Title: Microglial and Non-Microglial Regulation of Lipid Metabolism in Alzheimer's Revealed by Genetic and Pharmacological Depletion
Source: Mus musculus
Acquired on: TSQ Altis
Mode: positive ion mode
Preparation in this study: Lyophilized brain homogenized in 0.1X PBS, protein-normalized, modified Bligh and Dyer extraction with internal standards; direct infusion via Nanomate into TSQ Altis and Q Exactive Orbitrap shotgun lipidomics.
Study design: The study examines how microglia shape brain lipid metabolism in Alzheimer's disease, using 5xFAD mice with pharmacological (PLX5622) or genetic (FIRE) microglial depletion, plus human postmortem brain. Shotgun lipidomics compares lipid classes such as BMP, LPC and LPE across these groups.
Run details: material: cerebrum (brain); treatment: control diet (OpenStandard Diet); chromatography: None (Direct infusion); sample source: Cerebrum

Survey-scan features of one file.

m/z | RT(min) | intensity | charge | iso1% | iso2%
416.2 | 0.09 | 4.4e5 | - | - | -
361.2 | 0.09 | 1.5e5 | - | - | -
362.2 | 0.09 | 7.3e4 | - | - | -
459.5 | 0.09 | 6.5e4 | - | - | -
584.1 | 0.09 | 4.7e4 | - | - | -
588.4 | 0.09 | 4.5e4 | - | - | -
423.7 | 0.09 | 3.9e4 | - | - | -
330.0 | 0.11 | 1.2e5 | - | - | -
546.3 | 0.11 | 1.1e5 | - | - | -
532.4 | 0.11 | 8.6e4 | 1 | 49 | -
431.1 | 0.11 | 7.1e4 | - | - | -
596.4 | 0.11 | 5.7e4 | - | - | -
571.1 | 0.11 | 4.8e4 | - | - | -
162.0 | 0.11 | 3.9e4 | - | - | -
535.7 | 0.11 | 3.3e4 | - | - | -
204.1 | 0.11 | 3.1e4 | - | - | -
572.7 | 0.11 | 2.3e4 | - | - | -
399.3 | 0.12 | 3.0e5 | - | - | -
341.2 | 0.12 | 2.3e5 | 1 | 32 | -
307.1 | 0.12 | 1.7e5 | - | - | -
597.4 | 0.12 | 5.9e4 | - | - | -
224.1 | 0.12 | 4.5e4 | - | - | -
446.4 | 0.12 | 3.2e4 | - | - | -
335.0 | 0.14 | 9.5e5 | - | - | -
155.0 | 0.14 | 4.2e5 | - | - | -
249.1 | 0.14 | 2.2e5 | - | - | -
333.1 | 0.14 | 1.9e5 | - | - | -
241.0 | 0.14 | 1.7e5 | - | - | -
269.1 | 0.14 | 1.7e5 | - | - | -
270.1 | 0.14 | 9.1e4 | - | - | -
442.2 | 0.14 | 8.7e4 | - | - | -
495.2 | 0.14 | 8.5e4 | - | - | -
316.1 | 0.14 | 7.9e4 | - | - | -
503.3 | 0.14 | 6.9e4 | - | - | -
415.1 | 0.14 | 6.4e4 | - | - | -
441.3 | 0.14 | 5.7e4 | - | - | -
196.0 | 0.14 | 4.0e4 | - | - | -
591.4 | 0.14 | 3.7e4 | - | - | -
573.4 | 0.14 | 3.4e4 | - | - | -
484.9 | 0.14 | 2.8e4 | 1 | 37 | -
154.0 | 0.14 | 2.2e4 | - | - | -
261.0 | 0.15 | 1.8e6 | - | - | -
305.1 | 0.15 | 1.1e6 | - | - | -
255.0 | 0.15 | 4.8e5 | 1 | 19 | -
309.1 | 0.15 | 2.9e5 | 1 | 22 | -
211.0 | 0.15 | 2.8e5 | - | - | -
343.1 | 0.15 | 2.5e5 | 1 | 29 | -
574.3 | 0.15 | 2.3e5 | 1 | 29 | -
561.2 | 0.15 | 1.5e5 | - | - | -
254.1 | 0.15 | 1.5e5 | - | - | -
397.1 | 0.15 | 1.4e5 | - | - | -
423.1 | 0.15 | 1.3e5 | - | - | -
210.0 | 0.15 | 1.3e5 | - | - | -
560.3 | 0.15 | 1.1e5 | - | - | -
404.1 | 0.15 | 1.0e5 | - | - | -
472.2 | 0.15 | 8.1e4 | - | - | -
566.3 | 0.15 | 7.8e4 | - | - | -
473.3 | 0.15 | 7.2e4 | - | - | -
592.3 | 0.15 | 6.0e4 | - | - | -
598.2 | 0.15 | 4.6e4 | - | - | -
159.9 | 0.15 | 4.4e4 | - | - | -
386.1 | 0.15 | 4.1e4 | - | - | -
598.6 | 0.15 | 4.1e4 | - | - | -
508.4 | 0.15 | 3.9e4 | - | - | -
278.1 | 0.15 | 3.9e4 | - | - | -
499.3 | 0.15 | 3.7e4 | - | - | -
500.2 | 0.15 | 2.7e4 | - | - | -
285.1 | 0.17 | 1.1e6 | - | - | -
174.1 | 0.17 | 7.5e5 | - | - | -
273.0 | 0.17 | 7.0e5 | - | - | -
448.2 | 0.17 | 6.4e5 | 1 | 24 | 10
227.0 | 0.17 | 3.9e5 | 1 | 27 | -
415.5 | 0.17 | 2.9e5 | - | - | -
548.3 | 0.17 | 2.6e5 | 1 | 20 | -
272.1 | 0.17 | 2.6e5 | - | - | -
226.0 | 0.17 | 2.4e5 | - | - | -
355.1 | 0.17 | 2.2e5 | - | - | -
359.1 | 0.17 | 1.6e5 | - | - | -
287.1 | 0.17 | 1.6e5 | - | - | -
360.1 | 0.17 | 1.5e5 | - | - | -
401.2 | 0.17 | 1.5e5 | - | - | -
230.1 | 0.17 | 1.4e5 | - | - | -
361.1 | 0.17 | 1.3e5 | - | - | -
275.0 | 0.17 | 1.2e5 | 1 | 28 | -
484.2 | 0.17 | 1.2e5 | - | - | -
413.6 | 0.17 | 9.7e4 | - | - | -
463.2 | 0.17 | 9.2e4 | - | - | -
403.2 | 0.17 | 8.9e4 | - | - | -
192.0 | 0.17 | 8.4e4 | - | - | -
332.1 | 0.17 | 8.2e4 | - | - | -
405.1 | 0.17 | 7.6e4 | - | - | -
172.0 | 0.17 | 6.9e4 | - | - | -
488.3 | 0.17 | 6.6e4 | - | - | -
292.1 | 0.17 | 6.0e4 | - | - | -
418.8 | 0.17 | 5.9e4 | - | - | -
290.1 | 0.17 | 5.8e4 | - | - | -
282.1 | 0.17 | 5.2e4 | - | - | -
451.2 | 0.17 | 5.1e4 | - | - | -
542.4 | 0.17 | 4.7e4 | - | - | -
516.0 | 0.17 | 4.5e4 | - | - | -
